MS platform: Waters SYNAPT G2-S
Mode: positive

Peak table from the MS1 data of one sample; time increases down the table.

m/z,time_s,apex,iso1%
710.206,932,2.2e2,-
324.987,932,1.8e2,-
258.278,934,4.7e2,-
689.191,934,4.6e2,-
422.470,934,4.0e2,-
315.082,934,1.7e2,-
133.063,935,4.3e2,-
335.340,935,4.2e2,-
368.423,935,3.1e2,-
570.597,935,3.0e2,-
226.107,935,2.4e2,-
165.113,935,2.3e2,-
173.078,935,2.2e2,-
837.224,937,3.1e2,-
783.145,937,2.6e2,-
639.277,937,2.5e2,-
332.945,937,1.7e2,-
800.252,938,3.6e2,-
468.387,938,2.2e2,-
707.126,939,5.2e2,-
474.462,939,4.7e2,-
665.578,939,3.3e2,-
371.224,939,2.1e2,-
504.111,939,2.0e2,-
389.096,939,1.7e2,-
267.000,940,4.3e2,-
520.135,940,2.2e2,-
690.197,941,2.6e2,-
663.453,941,2.3e2,-
417.035,941,2.3e2,-
111.092,941,1.9e2,-
828.261,941,1.8e2,-
429.238,942,1.9e2,-
374.340,942,1.9e2,-
395.166,942,1.8e2,-
416.036,943,5.1e2,-
708.132,943,3.5e2,-
618.343,943,2.3e2,-
201.110,943,2.1e2,-
593.940,944,2.2e2,-
358.067,944,1.9e2,-
763.224,945,3.3e2,-
308.024,945,1.7e2,-
429.086,946,5.4e2,-
705.135,946,5.3e2,-
764.213,946,2.9e2,-
403.105,946,2.3e2,-
282.047,946,2.0e2,-
315.084,946,1.7e2,-
637.962,947,3.1e2,-
327.381,947,3.0e2,-
148.087,947,2.7e2,-
376.359,947,2.5e2,-
403.410,947,2.1e2,-
357.011,947,2.1e2,-
392.245,948,2.0e2,-
125.107,948,1.9e2,-
332.931,948,1.7e2,-
266.997,949,4.4e2,-
489.052,949,3.2e2,39
418.244,949,2.9e2,-
593.439,949,2.6e2,-
333.061,949,2.0e2,-
571.930,949,1.7e2,-
356.072,950,4.6e2,33
801.237,950,3.7e2,-
529.513,950,2.8e2,-
659.979,950,2.1e2,-
416.031,951,1.7e2,-
512.411,953,2.5e2,-
136.061,953,2.0e2,-
638.302,953,2.0e2,-
277.103,953,1.7e2,-
217.103,954,3.7e2,-
374.376,954,2.4e2,-
354.283,954,2.0e2,-
268.975,954,1.9e2,-
363.308,954,1.9e2,-
501.485,954,1.8e2,-
214.252,955,3.0e2,-
615.450,955,2.3e2,-
373.119,955,1.8e2,-
365.155,955,1.7e2,-
522.598,956,2.9e2,-
540.155,956,1.7e2,-
240.232,957,4.0e2,-
376.353,957,3.4e2,-
516.533,957,3.3e2,-
430.439,957,3.2e2,-
418.239,957,3.0e2,-
350.112,957,2.2e2,-
192.138,957,1.8e2,-
689.200,958,4.8e2,-
474.464,958,4.1e2,30
306.305,958,4.0e2,-
502.494,958,3.9e2,-
522.587,958,3.3e2,-
519.131,958,2.9e2,-
764.204,958,2.4e2,-
615.956,958,2.0e2,-
213.113,958,1.9e2,-
440.176,959,4.1e2,-
615.177,959,3.0e2,-
529.514,959,2.1e2,-
333.051,959,2.0e2,-
519.136,960,3.6e2,-
400.982,960,3.5e2,-
230.137,960,2.4e2,-
659.475,960,2.1e2,-
324.985,961,2.6e2,-
206.117,961,1.8e2,-
707.135,962,4.6e2,-
332.961,962,2.9e2,-
261.132,962,1.7e2,-
570.454,963,2.2e2,-
266.998,964,4.1e2,-
226.107,964,2.7e2,-
628.497,964,1.9e2,-
690.189,964,1.9e2,-
837.247,964,1.8e2,-
332.929,964,1.7e2,-
149.024,965,3.6e2,-
578.657,965,2.2e2,-
663.441,965,1.8e2,-
800.251,967,4.3e2,-
549.414,967,1.9e2,-
268.262,967,1.7e2,-
430.084,968,3.2e2,-
136.062,968,1.8e2,-
150.112,969,4.2e2,-
242.283,969,3.8e2,-
637.467,969,3.6e2,-
418.242,969,3.5e2,-
282.050,970,4.6e2,-
429.238,970,2.5e2,-
286.308,970,2.3e2,-
614.481,970,1.7e2,-
763.229,971,2.8e2,-
754.241,971,2.4e2,-
231.250,971,2.3e2,-
332.908,971,1.8e2,-
209.152,972,4.6e2,-
375.096,972,4.2e2,-
552.627,972,2.6e2,-
332.358,972,1.9e2,69
710.205,972,1.9e2,-
543.565,972,1.7e2,-
348.324,973,3.8e2,-
371.101,973,2.0e2,-
539.162,974,4.9e2,-
408.361,974,3.0e2,-
283.175,974,2.8e2,-
345.153,974,2.0e2,-
332.964,974,2.0e2,-
332.918,974,1.8e2,-
829.265,974,1.8e2,-
528.509,975,4.4e2,49
343.013,975,3.3e2,-
520.135,975,2.1e2,-
417.121,975,1.9e2,-
221.083,976,4.8e2,-
366.407,976,4.4e2,-
346.307,976,2.8e2,-
206.115,976,2.3e2,-
392.244,976,2.1e2,-
690.196,976,1.9e2,-
332.991,976,1.9e2,-
315.085,976,1.7e2,-
209.171,977,4.3e2,-
376.356,977,4.2e2,-
297.145,977,3.5e2,-
332.302,977,2.7e2,-
424.201,977,2.7e2,-
333.055,977,2.7e2,-
615.171,977,2.1e2,-
265.117,977,1.7e2,-
681.489,979,2.9e2,74
389.094,979,2.8e2,-
531.529,979,2.7e2,-
828.257,979,2.2e2,-
472.449,980,3.7e2,-
539.157,980,3.7e2,-
209.155,980,3.2e2,-
631.117,980,2.9e2,-
523.597,980,2.5e2,-
213.846,980,2.0e2,-
270.316,980,1.9e2,-
663.451,981,3.0e2,-
268.977,981,2.6e2,-
139.122,981,2.3e2,-
431.085,981,2.1e2,-
416.035,982,4.3e2,-
348.327,982,3.8e2,-
332.365,982,2.6e2,-
473.450,982,2.1e2,-
373.185,982,1.9e2,-
446.130,982,1.8e2,-
491.052,982,1.8e2,-
258.278,983,5.2e2,-
522.594,983,4.7e2,-
